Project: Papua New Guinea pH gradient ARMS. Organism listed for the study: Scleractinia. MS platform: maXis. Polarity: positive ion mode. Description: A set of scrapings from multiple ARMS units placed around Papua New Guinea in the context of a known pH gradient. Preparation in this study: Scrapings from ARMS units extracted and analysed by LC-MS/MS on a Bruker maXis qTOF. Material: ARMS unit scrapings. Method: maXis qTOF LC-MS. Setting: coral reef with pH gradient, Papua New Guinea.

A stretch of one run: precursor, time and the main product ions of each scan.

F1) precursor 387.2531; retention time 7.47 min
m/z: 105.072,111.042,141.019,147.122,148.118,164.155,183.119,184.036,194.055,194.999,197.094,199.059,200.070,209.059,212.065,225.083,233.092,236.078,244.918,247.091,249.094,251.152,259.067,262.967,268.276,300.137,323.173,325.144,326.222,327.193,341.180,342.180,343.187,344.176,359.193,387.248
height: 100,75,100,116,91,69,76,111,111,71,93,86,84,78,91,91,107,75,86,86,71,78,98,122,78,86,86,69,95,76,999,571,76,91,106,80

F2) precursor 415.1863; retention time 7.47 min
m/z: 112.965,124.119,148.004,166.939,186.063,285.178,301.137,309.095,311.198,326.196,331.063,341.177,341.762,343.231,345.218,347.196,347.292,348.196,348.933,349.201,358.835,361.914,371.261,413.210
height: 196,152,122,116,131,107,137,86,152,122,116,128,68,113,80,999,54,270,56,190,175,89,110,146

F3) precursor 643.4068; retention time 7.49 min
m/z: 133.103,138.977,226.956,272.261,274.261,288.934,293.104,307.128,311.180,311.261,325.201,325.270,331.897,341.179,341.240,342.182,343.187,345.189,347.199,352.746,357.234,359.186,360.193,376.305,461.393,478.337,479.234,493.171,507.110,508.312,519.142,540.298,624.294
height: 63,50,58,55,58,42,41,64,61,48,43,53,51,999,70,240,173,62,51,80,55,214,71,53,50,49,54,60,48,44,76,48,43

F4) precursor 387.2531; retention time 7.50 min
m/z: 95.087,105.072,107.083,111.986,131.081,153.029,163.147,171.031,179.072,182.102,190.053,194.016,194.054,197.080,223.063,228.069,231.197,232.066,233.080,235.065,235.743,236.067,239.073,242.086,245.093,269.111,283.108,286.130,324.322,339.158,341.178,342.185,343.198,345.147,359.192,360.186
height: 82,98,73,89,98,72,72,96,68,77,77,94,98,89,100,70,91,77,110,68,77,68,100,91,91,72,82,91,159,70,999,332,87,94,255,101

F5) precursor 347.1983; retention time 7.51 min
m/z: 105.068,125.099,135.084,140.955,187.101,199.100,201.127,280.299,347.202
height: 844,844,930,896,999,930,637,276,672

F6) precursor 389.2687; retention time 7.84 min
m/z: 109.102,113.048,121.102,135.015,135.110,136.986,141.057,158.995,159.052,160.993,163.078,175.039,183.030,184.038,195.088,201.150,205.049,207.032,215.051,229.074,231.100,243.084,251.124,253.149,268.126,268.221,279.204,289.127,299.062,301.207,327.216,330.253,343.195,344.200,361.201,362.208
height: 87,93,84,93,99,99,97,86,89,93,100,91,104,78,89,73,119,82,82,87,97,108,102,112,179,110,87,115,82,86,76,82,999,337,177,128

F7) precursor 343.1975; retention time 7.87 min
m/z: 91.057,97.967,105.066,110.974,111.982,119.017,121.105,127.108,133.034,143.972,145.098,149.103,150.064,150.101,151.149,161.130,163.144,175.073,175.150,177.043,177.160,181.060,181.096,188.061,193.055,203.150,203.190,217.076,223.067,223.107,233.077,281.101,287.127,290.187,325.172,343.198
height: 191,130,337,121,185,128,141,123,207,134,233,121,152,174,139,147,123,264,130,150,150,147,134,130,156,147,123,134,220,130,154,139,178,163,167,999

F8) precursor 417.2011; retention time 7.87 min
m/z: 123.114,149.088,150.130,155.109,173.080,197.145,220.943,222.116,231.094,263.073,263.209,327.221,328.219,329.219,349.215,350.216,351.217,352.712,361.240,362.201,374.292,391.232,392.205,414.319,415.393
height: 116,118,125,130,144,118,70,91,116,105,114,177,95,118,999,256,98,79,118,100,105,74,112,107,123

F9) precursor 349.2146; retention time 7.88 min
m/z: 135.006,136.118,143.087,145.024,149.874,157.103,162.132,177.019,177.168,210.182,218.088,275.086,278.108,285.165,287.131,347.154,347.198
height: 515,593,921,999,250,999,999,796,843,250,921,390,749,780,687,796,531

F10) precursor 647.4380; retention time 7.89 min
m/z: 158.095,231.124,304.892,319.210,319.292,327.219,328.222,343.195,343.397,344.198,345.206,347.187,353.845,361.205,363.197,483.259,574.108
height: 41,50,46,42,42,83,117,999,41,114,58,58,49,172,46,46,42

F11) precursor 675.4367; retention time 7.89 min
m/z: 175.113,230.205,279.127,306.249,349.212,350.214,351.222,411.202,653.447
height: 42,48,46,41,999,348,199,46,116

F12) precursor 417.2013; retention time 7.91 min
m/z: 209.156,281.199,321.247,328.879,332.211,343.194,348.720,349.215,350.210,356.219,382.902,414.136,415.315,415.409
height: 168,165,119,175,147,147,60,999,221,126,42,151,193,193

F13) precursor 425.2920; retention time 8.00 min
m/z: 90.977,97.104,106.961,107.087,135.117,149.042,167.103,189.018,198.071,214.917,220.938,221.935,226.947,289.158,301.137,308.884,315.127,319.207,355.149,357.136,369.200,376.397,380.388,381.293,393.226,425.290
height: 141,132,132,103,100,116,116,100,135,103,274,98,112,48,80,103,91,100,110,96,80,89,91,78,66,999

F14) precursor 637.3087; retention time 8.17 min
m/z: 147.116,158.965,210.072,221.158,225.937,226.948,239.054,243.946,249.165,262.263,262.927,265.308,278.921,295.106,323.112,331.261,334.311,337.024,351.238,363.225,364.240,364.880,393.088,394.082,407.709,449.139,477.388,506.007,523.407,525.180,526.179,581.244,581.349,582.243,626.169,637.300
height: 92,68,68,78,78,284,67,75,106,65,101,60,87,76,71,68,79,105,59,98,65,65,182,62,73,89,60,90,94,303,70,999,84,568,63,228

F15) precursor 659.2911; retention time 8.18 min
m/z: 115.075,145.043,184.076,226.945,242.934,272.915,283.192,326.893,329.977,346.902,357.207,362.307,363.228,393.330,397.198,401.226,431.191,435.369,438.318,456.226,496.326,524.182,525.208,529.335,540.825,553.843,571.364,592.381,612.170,619.365,621.388,650.185,655.972,657.378,657.477,659.282
height: 56,75,65,112,53,47,47,68,59,65,55,75,55,57,50,59,49,86,52,76,66,73,60,56,78,55,96,95,45,43,55,53,60,59,50,999

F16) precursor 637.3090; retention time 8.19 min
m/z: 128.954,158.967,200.132,226.952,227.952,278.147,294.932,295.107,301.213,301.258,332.222,351.237,362.686,362.932,363.230,363.869,364.224,393.096,400.103,463.296,483.171,489.910,501.242,525.158,525.189,526.187,581.242,582.235,582.310,582.766,583.252,629.421,634.504,635.421,635.471,637.308
height: 97,97,118,752,162,97,120,123,182,135,135,138,103,153,200,129,141,250,109,103,153,109,94,162,256,106,999,150,138,109,120,100,129,141,129,561

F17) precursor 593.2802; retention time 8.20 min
m/z: 111.120,200.946,207.246,210.064,222.178,226.961,286.945,295.185,301.206,348.364,356.910,357.159,389.058,400.186,437.189,449.392,456.281,472.855,507.405,508.213,520.276,533.274,535.276,545.165,563.131,590.445,591.141,591.393,593.278
height: 175,129,90,101,120,140,161,134,159,85,150,145,167,107,126,52,77,115,90,90,126,205,93,85,93,120,101,66,999

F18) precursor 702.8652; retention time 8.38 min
m/z: 107.964,123.939,160.968,167.002,226.953,246.924,272.053,294.928,327.229,329.734,336.932,351.184,362.918,364.936,371.224,411.210,430.917,438.196,463.189,463.904,466.205,467.878,499.181,558.352,565.310,567.152,617.395,632.444,640.049,670.939,692.707,699.407
height: 170,106,115,129,999,147,138,138,144,94,65,106,476,162,126,150,291,118,106,126,132,88,97,115,159,126,153,126,150,94,47,100

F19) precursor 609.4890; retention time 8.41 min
m/z: 155.012,185.073,193.077,200.954,223.095,226.946,229.152,269.947,289.221,291.157,305.017,327.226,327.783,328.232,329.244,330.248,336.929,341.702,409.202,412.849,423.376,424.356,429.298,457.197,475.103,567.148,607.418,607.452
height: 80,114,78,117,97,91,58,88,67,78,64,999,86,377,60,72,53,72,47,78,121,92,47,42,58,44,77,58

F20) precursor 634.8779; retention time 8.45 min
m/z: 158.037,158.977,166.091,184.077,200.949,226.952,226.997,227.168,227.955,229.879,244.114,278.904,279.173,294.951,362.920,369.199,382.298,387.281,424.897,430.907,432.168,436.000,437.181,438.105,510.498,575.295,576.322,618.266,631.444,631.489,632.194,632.479,633.195,633.310
height: 101,91,123,165,81,999,109,117,101,75,65,83,89,117,89,117,65,40,71,79,81,59,81,42,89,109,105,40,65,79,111,54,77,73

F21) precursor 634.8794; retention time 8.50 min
m/z: 90.977,128.954,158.957,224.769,226.954,227.946,235.126,277.149,277.172,278.190,293.925,301.213,305.244,315.230,352.896,362.925,378.288,389.349,417.924,419.276,430.896,431.396,437.173,440.880,447.373,451.220,474.215,485.371,505.355,557.277,575.307,577.418,614.438,631.417,633.297,633.333
height: 119,71,112,132,999,107,163,102,109,130,99,168,109,66,92,104,86,104,81,102,130,92,94,79,89,71,147,92,142,74,221,122,125,147,92,89

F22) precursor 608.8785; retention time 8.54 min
m/z: 109.102,133.070,174.957,184.100,191.929,200.951,226.950,227.057,227.961,246.146,249.159,268.934,270.981,311.931,315.236,336.863,336.926,349.330,423.383,423.421,451.870,492.335,523.366,542.283,553.359,589.429,606.383,606.902
height: 158,191,146,131,185,999,262,78,104,113,131,98,122,104,194,152,382,149,131,125,78,48,116,122,131,83,95,72

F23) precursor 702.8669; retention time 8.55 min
m/z: 158.966,226.871,226.951,226.979,230.927,238.949,262.921,270.985,294.932,310.204,315.222,336.929,362.920,365.229,380.990,381.300,383.242,385.802,407.239,430.928,433.270,446.370,461.229,463.206,498.914,508.858,543.930,546.141,567.275,568.841,635.313,635.551,659.253,660.271,674.248,699.329
height: 119,75,999,101,80,103,84,84,98,101,108,103,386,87,70,98,126,80,84,101,84,75,98,68,91,101,80,122,75,94,108,91,89,82,70,101

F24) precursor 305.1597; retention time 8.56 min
m/z: 148.462,177.101,256.217,305.158
height: 83,179,157,999

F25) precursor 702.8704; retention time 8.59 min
m/z: 90.977,158.962,226.952,239.975,253.102,279.098,288.918,294.941,345.170,349.159,356.915,360.171,362.410,362.928,363.946,365.950,376.177,383.227,385.264,385.873,413.158,430.731,430.925,481.275,498.684,552.168,566.827,569.820,586.737,636.381,640.852,660.272,700.978
height: 151,186,999,157,151,106,231,167,148,93,64,64,64,453,154,109,145,80,141,167,129,67,138,151,58,129,93,96,180,125,103,93,132

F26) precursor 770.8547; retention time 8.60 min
m/z: 125.003,158.965,184.071,225.199,226.953,243.947,294.943,295.025,352.899,362.924,363.929,366.902,371.065,385.240,407.196,408.297,409.299,429.860,430.914,498.895,499.160,514.897,519.872,521.162,546.333,551.186,575.282,586.530,634.414,635.322,641.134,675.155,739.754,766.570,767.597,768.555
height: 95,94,329,61,999,82,88,80,76,258,80,71,55,126,71,107,84,75,78,69,65,78,78,61,57,69,94,88,67,88,75,57,88,80,94,78

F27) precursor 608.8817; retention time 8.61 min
m/z: 106.052,159.175,198.996,200.951,202.000,208.127,211.153,249.106,251.105,260.893,261.156,266.909,268.984,273.159,274.215,285.932,294.933,296.127,301.193,323.116,336.931,347.284,391.213,403.274,404.262,404.911,420.120,443.928,449.392,467.346,489.158,527.373,544.372,551.355,569.339,569.374
height: 112,92,108,999,90,74,87,74,66,62,101,66,112,81,103,69,64,67,85,89,285,94,85,87,97,76,62,69,149,78,89,67,62,108,81,96

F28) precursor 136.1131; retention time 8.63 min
m/z: 68.068,103.054,106.060,120.082,121.090,122.089,122.112,134.098,136.110
height: 101,144,144,281,999,186,140,150,654

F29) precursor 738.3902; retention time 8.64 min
m/z: 200.949,226.955,229.104,243.938,249.191,259.929,262.923,264.928,336.933,348.119,352.903,356.918,362.929,378.919,379.911,395.914,398.898,399.908,401.055,441.929,475.429,478.872,479.866,512.322,516.931,530.879,550.261,602.787,638.828,670.498,681.488,682.486,735.426,735.915,736.449,738.389
height: 67,160,65,78,80,83,64,58,100,103,51,55,105,58,81,55,52,60,89,81,55,83,57,58,65,58,57,81,58,58,71,52,52,73,57,999

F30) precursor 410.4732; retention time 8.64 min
m/z: 109.104,117.071,123.119,158.959,159.092,173.993,186.215,224.116,232.928,345.243,371.176,410.470
height: 142,138,103,54,107,72,85,122,66,99,85,999

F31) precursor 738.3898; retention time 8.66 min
m/z: 175.956,200.952,226.952,255.115,260.917,265.966,294.942,332.919,352.910,353.224,357.888,359.188,362.909,374.284,375.316,377.142,379.713,381.297,398.893,401.948,418.896,430.912,441.879,449.854,489.218,532.365,548.251,549.263,556.891,597.326,640.840,643.412,687.433,735.083,735.581,738.386
height: 69,101,78,62,131,87,96,110,60,92,90,105,99,62,69,67,81,106,131,87,62,71,64,64,73,78,87,66,64,105,92,83,66,99,73,999

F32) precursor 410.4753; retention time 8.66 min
m/z: 100.074,141.911,157.053,187.227,204.186,215.101,225.106,263.131,273.181,295.144,333.173,339.220,341.250,405.118,408.043,410.471
height: 175,139,111,111,80,163,103,129,188,126,46,83,98,106,62,999

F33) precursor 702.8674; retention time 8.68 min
m/z: 150.838,158.966,184.087,185.079,191.141,202.957,226.953,227.958,280.902,294.939,294.980,303.174,333.282,336.914,337.927,342.151,357.283,361.084,362.925,363.934,373.237,381.320,402.215,430.908,431.354,432.897,464.243,497.315,498.921,522.825,599.259,636.334,640.851,657.303,667.373,699.487
height: 165,225,150,100,87,82,999,117,67,150,87,70,105,75,105,82,150,95,237,107,130,80,125,110,90,122,132,87,100,87,117,87,80,107,75,122

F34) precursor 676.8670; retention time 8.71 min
m/z: 90.977,146.979,158.970,197.086,200.951,201.966,226.956,243.934,268.939,270.965,294.939,334.268,336.928,336.973,337.072,337.975,339.935,403.886,404.890,408.949,430.908,436.890,446.910,447.899,570.884,582.887,583.007,588.305,588.416,607.418,642.914,651.404,651.590,659.474,661.617,673.526
height: 201,169,175,271,999,96,153,230,150,96,115,140,428,144,156,115,102,109,124,137,115,109,131,198,105,118,118,156,163,109,191,204,105,175,156,137

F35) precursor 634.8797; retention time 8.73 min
m/z: 104.107,125.001,158.965,184.073,186.104,200.956,201.960,205.197,223.125,226.952,227.046,227.225,227.957,249.147,256.099,264.068,294.941,297.968,301.210,362.925,365.124,367.913,387.877,430.908,437.319,449.400,450.400,540.876,567.793,573.365,577.872,598.904,610.871,614.462,631.465,632.465
height: 145,107,143,511,97,105,78,128,81,999,140,81,143,81,136,102,121,121,109,193,76,100,93,88,86,93,90,112,107,128,81,162,86,107,95,185

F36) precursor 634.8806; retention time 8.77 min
m/z: 104.108,154.091,184.073,185.068,196.786,211.155,217.239,226.820,226.868,226.953,227.183,227.956,249.168,250.946,252.889,253.107,291.891,294.887,294.942,296.016,332.243,362.920,364.925,373.352,375.204,383.187,441.844,536.846,537.316,576.335,598.388,598.896,599.409,614.453,632.454,633.335
height: 449,181,406,161,124,161,141,55,121,999,72,328,141,115,158,81,147,121,153,127,121,386,112,95,109,121,55,121,170,104,46,155,176,109,81,127

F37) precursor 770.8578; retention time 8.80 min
m/z: 132.087,158.962,184.074,185.076,200.957,226.951,227.949,256.070,294.939,314.206,362.929,363.919,367.355,370.907,411.177,413.266,430.906,431.929,439.310,447.983,466.841,498.907,566.873,636.079,642.454,660.849,667.867,702.870,703.863,709.492,764.454,764.751,767.588,768.585,769.315
height: 161,138,999,225,128,840,43,54,74,77,383,120,84,118,84,41,253,102,120,102,79,107,56,72,95,110,66,79,100,92,138,59,56,112,112

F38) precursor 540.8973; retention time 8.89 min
m/z: 158.962,200.953,201.954,226.962,242.944,268.938,271.985,310.938,336.926,337.942,339.158,339.800,356.268,359.253,405.283,406.273,446.893,474.987,502.732,510.351,523.331,540.904
height: 65,999,108,88,191,98,76,60,163,122,77,98,70,84,62,43,74,43,79,101,52,46

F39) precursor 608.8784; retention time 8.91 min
m/z: 132.983,184.073,198.988,200.953,201.964,202.966,215.206,226.952,266.912,266.968,270.982,293.203,332.924,336.927,355.082,378.911,401.303,402.971,404.967,405.921,422.191,423.378,446.912,471.256,473.306,489.391,506.237,507.250,539.337,541.289,547.272,547.437,548.270,549.296,606.394,607.294
height: 110,100,85,999,98,100,79,250,98,98,75,85,118,264,69,122,75,85,100,87,104,81,136,102,102,73,67,116,79,69,177,77,116,106,102,602

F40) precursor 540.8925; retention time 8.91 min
m/z: 129.054,158.966,161.143,173.078,184.071,197.973,200.953,201.958,225.119,226.947,242.941,268.939,277.170,288.029,294.936,304.924,329.151,362.933,366.917,378.907,386.183,399.881,405.287,415.365,473.146,483.382,499.276,510.333,510.860,514.735
height: 197,143,54,299,178,197,999,105,146,169,118,124,51,108,115,150,188,207,99,92,95,108,156,150,51,178,102,57,127,108
